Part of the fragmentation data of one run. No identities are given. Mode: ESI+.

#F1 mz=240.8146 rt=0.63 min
80.948(999)
82.945(42)
84.081(14)
84.960(63)
88.113(67)
95.086(10)
102.128(15)
102.970(12)
124.898(145)
126.896(41)
128.108(12)
149.097(11)
151.112(10)
196.097(15)
217.953(10)
235.964(15)

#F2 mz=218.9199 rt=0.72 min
80.948(110)
82.946(999)
84.960(21)
90.977(226)
104.901(16)
118.881(66)
124.897(27)
125.107(29)
139.123(11)
163.938(66)
177.918(18)
181.949(52)
190.989(13)
195.888(20)
195.928(29)
195.975(31)

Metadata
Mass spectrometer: Q Exactive
Study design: Coastal seawater dissolved organic matter extracted by solid phase (PPL) from Hawaii sites was profiled by non-targeted LC-MS/MS. Samples come from two surveys (SMART and MBHUI) with blanks and QC runs.
Run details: run type: blank
Dataset: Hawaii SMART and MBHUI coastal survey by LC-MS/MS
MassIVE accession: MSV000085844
